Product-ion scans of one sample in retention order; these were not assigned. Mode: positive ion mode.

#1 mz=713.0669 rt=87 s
Peak m/z,Rel. Int. %
88.0636,10.8
177.0434,80.7
179.0405,90.2
181.0375,23.1
230.0466,5.2
232.0432,8.8
283.0493,44.8
285.0463,100.0
287.0433,54.0
289.0405,7.4
336.0526,15.1
338.0497,51.2
340.0472,45.2
342.0443,7.7

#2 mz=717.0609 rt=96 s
Peak m/z,Rel. Int. %
88.0636,10.0
177.0434,38.0
179.0405,100.0
181.0374,60.0
232.0442,6.1
283.0501,8.5
285.0464,63.0
287.0434,95.2
289.0405,46.5
291.0379,6.3
338.0496,17.9
340.0472,50.2
342.0443,44.2
344.0414,8.8

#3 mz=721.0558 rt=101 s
Peak m/z,Rel. Int. %
88.0633,5.8
90.0606,9.8
177.0440,18.5
179.0407,79.7
181.0374,91.2
183.0345,23.8
285.0460,12.0
287.0438,57.8
289.0406,100.0
291.0377,33.7
340.0478,21.1
342.0441,38.8
344.0419,28.6
537.0270,5.8

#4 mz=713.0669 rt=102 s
Peak m/z,Rel. Int. %
88.0636,11.7
177.0434,90.3
179.0405,100.0
181.0375,22.0
230.0466,6.1
232.0440,9.1
283.0494,44.4
285.0463,98.4
287.0434,58.9
289.0411,7.4
336.0525,17.1
338.0498,56.1
340.0473,44.5
342.0448,10.2

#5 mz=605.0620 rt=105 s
Peak m/z,Rel. Int. %
84.1110,7.1
88.0637,10.6
166.9082,7.0
177.0437,99.7
179.0404,98.7
181.0379,11.9
283.0485,53.1
285.0467,100.0
287.0438,32.6
336.0536,28.8
338.0505,69.8
340.0472,58.4
393.0488,9.2
579.2468,7.9

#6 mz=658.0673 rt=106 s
Peak m/z,Rel. Int. %
88.0637,8.5
117.1294,6.2
177.0433,100.0
178.8136,8.2
179.0404,66.4
184.9500,5.4
232.0444,7.2
283.0496,49.4
285.0458,75.9
287.0430,23.9
323.8656,6.6
336.0518,13.8
338.0510,46.6
447.7449,6.5

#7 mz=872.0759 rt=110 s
Peak m/z,Rel. Int. %
177.0441,64.8
179.0405,62.1
181.0383,22.7
283.0497,33.9
285.0465,69.7
287.0434,41.1
336.0534,34.9
338.0491,100.0
339.0499,25.8
340.0473,61.1
391.0540,43.6
392.0538,35.4
393.0512,39.0
444.0564,14.2

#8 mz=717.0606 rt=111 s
Peak m/z,Rel. Int. %
88.0636,10.5
90.0605,6.9
177.0435,38.4
179.0405,100.0
181.0375,59.6
183.0346,8.2
283.0493,9.1
285.0464,55.9
287.0434,93.7
289.0403,47.3
338.0498,19.0
340.0474,47.6
342.0444,35.3
344.0410,8.5

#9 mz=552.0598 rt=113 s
Peak m/z,Rel. Int. %
88.0637,12.3
95.8886,6.5
177.0434,100.0
179.0409,82.7
181.0381,10.4
283.0492,33.1
285.0459,90.7
287.0438,37.4
336.0533,23.6
338.0492,43.0
340.0475,29.0
352.8262,6.3
393.0486,9.8
506.9342,6.3

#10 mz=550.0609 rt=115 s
Peak m/z,Rel. Int. %
79.8832,5.7
88.0637,9.6
177.0434,100.0
179.0404,44.6
201.1804,7.1
250.2391,6.3
283.0501,50.8
285.0473,38.6
287.0421,8.2
298.3444,6.9
336.0534,15.2
338.0506,37.6
340.0467,7.9
358.6891,7.1

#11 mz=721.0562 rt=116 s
Peak m/z,Rel. Int. %
88.0640,4.5
90.0604,15.1
177.0432,8.5
179.0404,66.4
181.0375,79.9
183.0343,25.2
285.0461,18.1
287.0435,71.4
289.0402,100.0
291.0359,27.8
340.0475,22.2
342.0448,44.0
344.0396,30.3
552.3146,5.2

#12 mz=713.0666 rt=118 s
Peak m/z,Rel. Int. %
88.0636,10.4
177.0434,88.5
179.0405,97.7
181.0375,19.2
230.0458,5.5
232.0435,8.3
283.0492,44.6
285.0463,100.0
287.0435,61.9
289.0408,8.1
336.0526,15.5
338.0496,53.7
340.0473,48.3
342.0448,7.6

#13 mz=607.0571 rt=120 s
Peak m/z,Rel. Int. %
88.0637,4.9
177.0434,61.4
179.0405,100.0
181.0376,26.5
232.0432,6.5
283.0497,9.3
285.0465,63.1
287.0437,58.8
289.0407,18.0
338.0492,40.3
340.0463,38.4
342.0438,20.2
391.0588,4.9
393.0497,5.0

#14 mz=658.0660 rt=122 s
Peak m/z,Rel. Int. %
88.0638,6.1
122.0546,5.2
177.0433,100.0
179.0405,73.4
181.0376,6.5
283.0495,43.2
285.0465,74.8
287.0423,11.7
336.0516,22.9
338.0491,45.9
340.0474,24.7
380.0845,5.0
589.8741,5.7
650.9954,5.6

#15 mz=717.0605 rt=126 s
Peak m/z,Rel. Int. %
88.0636,7.8
90.0605,7.2
177.0434,39.0
179.0405,100.0
181.0376,58.3
183.0345,7.5
283.0493,9.3
285.0463,56.7
287.0434,91.8
289.0403,47.0
338.0499,20.1
340.0475,51.8
342.0444,39.2
344.0423,9.4

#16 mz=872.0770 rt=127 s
Peak m/z,Rel. Int. %
177.0432,57.2
179.0408,51.6
233.8763,10.5
283.0495,50.4
285.0463,54.0
287.0439,34.9
336.0521,35.4
338.0502,100.0
339.0485,40.8
340.0468,53.6
391.0556,31.9
392.0530,26.9
393.0515,22.1
444.0591,20.9

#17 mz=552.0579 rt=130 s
Peak m/z,Rel. Int. %
90.0603,7.8
177.0433,90.2
179.0405,100.0
181.0373,22.3
283.0498,33.6
285.0459,67.8
287.0431,35.1
338.0491,34.1
340.0468,13.6
484.2104,7.1

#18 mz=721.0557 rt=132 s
Peak m/z,Rel. Int. %
90.0607,18.9
177.0437,10.2
179.0404,85.7
181.0376,100.0
183.0348,26.2
234.0419,6.7
236.0376,5.9
285.0469,9.6
287.0436,77.1
289.0401,80.7
291.0374,44.5
340.0488,32.8
342.0449,39.6
344.0404,33.2

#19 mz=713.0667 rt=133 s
Peak m/z,Rel. Int. %
88.0635,9.5
177.0434,87.7
179.0404,97.6
181.0375,23.0
230.0461,4.7
232.0434,9.5
283.0493,38.6
285.0463,100.0
287.0433,54.3
289.0403,7.4
336.0529,14.3
338.0497,50.7
340.0472,40.8
342.0448,7.9

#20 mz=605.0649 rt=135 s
Peak m/z,Rel. Int. %
88.0636,21.9
177.0435,95.2
179.0404,100.0
181.0378,10.7
283.0493,56.2
285.0461,96.8
287.0421,49.0
336.0532,35.9
338.0484,75.2
340.0479,55.8
342.0446,9.7
388.3050,5.9
391.0549,6.0
393.0488,6.8

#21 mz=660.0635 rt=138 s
Peak m/z,Rel. Int. %
88.0636,17.3
177.0435,64.4
179.0405,100.0
181.0376,25.4
283.0493,24.2
285.0459,80.7
287.0441,52.4
289.0399,5.9
336.0545,8.1
338.0490,33.2
340.0478,25.0
342.0450,8.5
447.3452,6.5
553.4678,5.8

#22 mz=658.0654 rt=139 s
Peak m/z,Rel. Int. %
88.0639,8.8
89.0599,11.6
177.0437,100.0
179.0406,85.6
227.2006,18.6
232.0427,7.1
283.0501,52.7
285.0466,91.7
287.0446,29.7
336.0547,17.3
338.0507,53.2
340.0460,18.3
541.4217,6.2
647.4072,6.1

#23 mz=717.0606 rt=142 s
Peak m/z,Rel. Int. %
88.0635,9.7
177.0434,42.4
179.0405,100.0
181.0374,54.6
232.0437,7.5
283.0490,8.2
285.0464,55.7
287.0434,96.1
289.0404,46.8
291.0363,7.6
338.0499,19.2
340.0474,52.8
342.0443,40.3
344.0408,9.2

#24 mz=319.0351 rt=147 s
Peak m/z,Rel. Int. %
143.9508,15.1
145.9667,8.6
157.9669,9.5
161.9612,12.4
173.9624,2.3
183.9819,8.2
195.9819,4.5
250.0136,13.6
259.9973,2.3
268.0240,40.6
269.0262,12.5
278.0083,100.0
278.9784,3.2
279.0096,34.6

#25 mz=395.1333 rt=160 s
Peak m/z,Rel. Int. %
101.0597,0.7
136.0616,2.4
205.0684,37.7
206.0721,3.6
213.0542,3.0
231.0648,2.2
372.9074,0.5
372.9564,0.5
377.1210,0.7
395.1335,100.0

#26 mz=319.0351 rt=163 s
Peak m/z,Rel. Int. %
136.0619,10.1
143.9510,13.6
145.9668,8.7
157.9670,9.1
161.9615,8.7
183.9824,7.4
195.9817,2.8
250.0134,14.7
268.0244,34.4
269.0252,10.0
278.0083,100.0
278.0384,3.7
278.9770,3.5
279.0093,28.6

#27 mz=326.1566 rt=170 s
Peak m/z,Rel. Int. %
101.0598,3.5
129.0503,3.2
152.0567,100.0
153.0601,6.6
163.9228,3.5
176.9695,4.2
190.9835,5.2
218.7551,3.8
218.9662,3.5
257.0173,7.2
285.0114,28.4
286.0164,3.7
292.7065,4.0

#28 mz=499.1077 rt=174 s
Peak m/z,Rel. Int. %
94.1189,4.5
136.0619,6.7
309.0407,10.7
333.0512,6.5
499.1077,100.0

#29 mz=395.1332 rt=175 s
Peak m/z,Rel. Int. %
84.0384,0.5
101.0597,0.8
136.0618,3.2
152.0565,1.1
167.1815,0.6
174.0379,1.9
205.0682,38.4
206.0716,4.0
213.0541,3.2
231.0644,2.1
395.1334,100.0

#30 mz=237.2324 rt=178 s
Peak m/z,Rel. Int. %
87.8927,1.8
92.0333,1.9
219.0766,2.5
220.1770,10.4
237.2326,100.0

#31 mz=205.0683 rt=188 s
Peak m/z,Rel. Int. %
79.9545,2.2
86.0965,4.9
116.0525,3.1
146.9721,29.3
159.0606,2.2
173.1203,3.9
205.0685,100.0

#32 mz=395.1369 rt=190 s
Peak m/z,Rel. Int. %
101.0597,3.9
106.9735,3.0
112.0505,100.0
113.0543,3.8
151.1996,2.4
166.8631,2.9
205.0684,22.3
244.0927,3.7
391.8480,3.0
395.1335,77.0

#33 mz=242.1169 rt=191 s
Peak m/z,Rel. Int. %
104.1070,31.4
105.1103,1.5
131.9741,1.4
184.0639,100.0
185.0670,9.5
242.1171,11.1

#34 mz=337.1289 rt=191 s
Peak m/z,Rel. Int. %
101.0599,1.4
104.1069,28.7
154.0723,26.6
184.0638,100.0
185.0668,9.4

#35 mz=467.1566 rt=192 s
Peak m/z,Rel. Int. %
81.9550,1.4
89.0596,1.7
96.0091,1.3
99.9940,1.4
104.1069,100.0
105.1104,3.4
152.0568,27.1
152.9027,1.3
184.0638,31.1
188.9302,1.4
206.0445,1.4
262.8523,1.6
422.0611,1.9

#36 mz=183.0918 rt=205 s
Peak m/z,Rel. Int. %
86.0965,1.0
90.9475,0.8
96.0807,0.7
98.0964,0.7
104.1069,38.5
113.1073,1.2
113.9636,19.0
114.9656,0.8
115.0539,1.2
131.9742,7.9
141.9585,3.5
154.9902,0.8
159.9692,4.5
183.0917,100.0

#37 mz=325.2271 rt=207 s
Peak m/z,Rel. Int. %
190.9858,6.1
234.1276,9.1
239.1542,12.6
251.1552,26.4
252.1582,7.9
261.1501,6.0
263.0442,7.3
276.1747,41.6
277.1768,8.3
307.2171,77.3
308.2201,50.8
309.2256,18.6
325.2274,100.0

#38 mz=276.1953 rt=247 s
Peak m/z,Rel. Int. %
132.0066,25.5
132.9906,13.4
150.0174,2.4
151.0006,1.3
156.0066,18.3
173.0333,100.0
174.0169,2.2
174.0344,5.5
175.0487,1.2
191.0438,41.0
192.0433,4.6
213.9221,3.7
214.0605,1.8
219.0389,23.0

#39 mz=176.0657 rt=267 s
Peak m/z,Rel. Int. %
110.5604,2.4
118.0860,35.3
125.6896,2.1
176.0658,100.0

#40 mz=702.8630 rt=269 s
Peak m/z,Rel. Int. %
90.9765,38.2
158.9640,56.3
226.9514,100.0
227.9557,4.3
294.9383,4.9
346.2177,1.1
349.7490,1.1
362.9266,21.5
364.4133,1.1
430.9142,5.0
656.5274,1.0

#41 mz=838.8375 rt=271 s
Peak m/z,Rel. Int. %
90.9766,25.4
158.9641,43.5
188.8395,1.3
226.9516,100.0
227.9550,2.4
294.9376,4.1
362.9254,18.0
430.9126,15.5
492.3078,1.3
516.8537,1.5
543.9197,1.3
622.6508,1.3

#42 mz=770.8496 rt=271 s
Peak m/z,Rel. Int. %
90.9766,35.1
158.9640,45.9
159.9671,1.2
226.9514,100.0
227.9555,1.7
294.9382,4.8
344.3204,1.2
362.9257,21.4
430.9133,12.0

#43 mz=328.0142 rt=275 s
Peak m/z,Rel. Int. %
122.9245,5.2
124.9224,28.1
170.0048,3.2
176.0660,29.7
192.0396,100.0
193.0425,5.7
194.0116,3.3
232.2138,3.0
257.2163,2.7
259.0486,3.0

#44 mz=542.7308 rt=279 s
Peak m/z,Rel. Int. %
88.9328,1.8
122.9244,100.0
182.9034,1.8
191.9216,1.7
206.8857,74.4
285.8581,1.8
290.8460,18.7
351.9317,1.7
377.8686,2.0
451.9242,1.7

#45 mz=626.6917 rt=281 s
Peak m/z,Rel. Int. %
112.9251,4.6
122.9244,100.0
163.1989,4.8
163.9310,5.1
206.8859,76.3
227.1336,5.3
290.8460,55.1
306.0177,5.2
354.0233,5.7
470.5489,5.9
504.9925,6.5
592.8308,5.7

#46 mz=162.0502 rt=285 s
Peak m/z,Rel. Int. %
84.0444,17.2
100.5319,2.9
102.0552,3.6
133.4903,3.1
144.2475,3.1
159.2158,2.8
162.0500,100.0

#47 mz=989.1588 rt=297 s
Peak m/z,Rel. Int. %
81.0337,15.2
81.0912,2.6
88.9833,2.5
200.0918,2.6
200.9921,30.6
219.0033,15.9
257.0755,3.1
299.3145,3.0
345.0462,100.0
346.0486,10.3
719.2147,3.3

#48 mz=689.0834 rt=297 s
Peak m/z,Rel. Int. %
81.0336,34.3
124.9375,49.9
204.0228,3.8
207.0766,6.8
222.9750,36.3
240.9848,100.0
241.9885,5.3
305.0038,4.1
323.0651,6.4
367.0282,92.6
368.0322,16.3
482.1415,4.9

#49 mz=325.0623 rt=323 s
Peak m/z,Rel. Int. %
93.0262,1.1
97.0282,1.4
112.0506,100.0
113.0472,12.4
113.0540,54.1
114.0564,1.3
150.0482,1.2

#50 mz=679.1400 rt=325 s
Peak m/z,Rel. Int. %
81.0336,4.6
88.1167,2.5
92.0610,2.6
107.9888,2.4
136.0618,100.0
148.0610,4.8
152.0568,78.9
153.0610,3.8
332.0752,28.4
366.8718,3.0
523.3422,2.8

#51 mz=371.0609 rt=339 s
Peak m/z,Rel. Int. %
81.0337,100.0
82.0372,7.2
116.8597,4.8
148.1108,4.6
172.0202,5.8
268.2632,7.7
296.9283,6.1
330.0337,30.9
331.0341,8.0
348.0454,46.1
349.0472,23.4

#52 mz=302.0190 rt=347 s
Peak m/z,Rel. Int. %
97.0760,3.7
99.0917,9.0
112.0994,100.0
113.1020,6.7
116.9509,8.4
172.0293,8.3
174.0090,4.1
186.0454,5.1
212.0248,4.9
217.0275,18.9
230.0348,4.1
243.0058,4.8
261.0162,4.9
302.0191,13.6

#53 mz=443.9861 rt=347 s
Peak m/z,Rel. Int. %
99.0919,4.5
112.0995,74.6
132.9456,7.8
157.0059,4.7
162.0092,5.0
172.0299,14.6
186.0450,10.7
217.0269,13.5
243.0057,10.4
258.0303,10.6
302.0190,100.0
303.0229,23.5
346.0093,56.5
347.0141,20.7

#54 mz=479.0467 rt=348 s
Peak m/z,Rel. Int. %
112.0994,55.4
134.0446,5.6
162.0093,4.5
172.0294,8.6
174.0096,4.6
180.9123,4.8
186.0448,7.0
194.8832,4.2
217.0271,6.8
258.0298,7.6
302.0190,100.0
303.0232,9.9
346.0092,80.4
347.0126,9.9

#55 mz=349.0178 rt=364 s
Peak m/z,Rel. Int. %
112.0994,11.4
159.0062,12.4
187.0012,14.0
199.0495,18.6
205.0120,10.9
207.9750,17.8
215.0320,12.3
219.0275,10.4
231.9989,10.0
233.0430,92.7
259.0219,18.7
261.0375,40.4
305.0271,65.6
349.0178,100.0

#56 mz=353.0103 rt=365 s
Peak m/z,Rel. Int. %
123.9819,18.7
134.9977,53.3
162.9998,10.8
163.0289,6.7
167.9721,10.1
179.0239,7.4
180.0309,8.8
203.0414,11.5
211.9686,10.8
237.0363,78.1
251.0089,93.7
265.0306,40.6
309.0198,64.3
353.0118,100.0

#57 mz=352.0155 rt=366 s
Peak m/z,Rel. Int. %
202.0465,14.0
211.9672,13.8
223.0224,12.4
235.0389,37.7
236.0409,56.2
237.0362,91.9
261.0186,10.3
262.0205,13.0
263.0129,19.4
264.0357,38.8
265.0315,57.0
308.0253,55.3
309.0216,77.8
352.0159,100.0

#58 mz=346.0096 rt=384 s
Peak m/z,Rel. Int. %
112.0995,100.0
113.1029,6.8
114.9348,5.8
116.9510,5.7
162.0095,7.1
172.0293,6.8
174.0082,6.4
186.0444,6.4
217.0280,14.1
229.9983,7.2
243.0049,6.0
302.0183,56.0
303.0233,16.2
346.0096,5.6

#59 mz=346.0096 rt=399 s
Peak m/z,Rel. Int. %
99.0917,8.6
112.0994,100.0
114.9350,7.7
130.9667,6.5
157.0061,6.0
171.9922,6.2
172.0296,18.4
212.0234,9.9
217.0271,10.9
229.9978,7.4
243.0053,6.7
302.0184,59.5
303.0209,8.3
346.0083,7.3

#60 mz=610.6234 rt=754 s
Peak m/z,Rel. Int. %
91.9277,11.8
118.9994,6.0
271.1157,6.4
281.2950,43.8
282.2779,100.0
283.2814,26.7
299.3058,10.5
309.3263,38.2
310.3083,86.8
311.3138,25.2
327.3358,18.3
387.2792,5.7
565.5667,34.4
566.5701,29.5

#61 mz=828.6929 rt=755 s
Peak m/z,Rel. Int. %
89.0600,4.1
91.9263,5.1
121.1012,3.1
184.0733,33.2
252.2687,16.8
264.2681,100.0
265.2724,17.3
282.2785,6.3
341.7242,2.9
575.7818,2.9
630.6155,10.1
631.6167,5.5
647.0767,3.1
648.6309,5.0

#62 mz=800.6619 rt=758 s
Peak m/z,Rel. Int. %
89.0598,18.3
125.0001,3.5
133.0850,11.4
184.0734,66.7
205.0724,3.2
213.0544,3.7
252.2676,15.9
264.2681,100.0
265.2715,20.0
282.2781,7.6
602.5862,17.6
646.6359,3.5

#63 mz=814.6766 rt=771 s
Peak m/z,Rel. Int. %
83.0511,3.3
86.0964,6.7
184.0732,88.4
226.1911,3.0
252.2692,17.0
264.2684,100.0
265.2720,16.0
273.6939,3.2
282.2791,4.2
418.6512,3.4
616.6021,15.8
617.6033,6.1
634.6142,6.0
715.4622,3.5

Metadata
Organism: Homo sapiens
Acquired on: Q Exactive
Clinical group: cystic fibrosis
Extract: methanol, then water/methanol 4:1
Material: sputum
Aspergillus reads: present
Method: HILIC positive DDA Q Exactive
Treatment: tobramycin
Study: HILIC LC-MS/MS of sputum from CF patients treated with tobramycin
MassIVE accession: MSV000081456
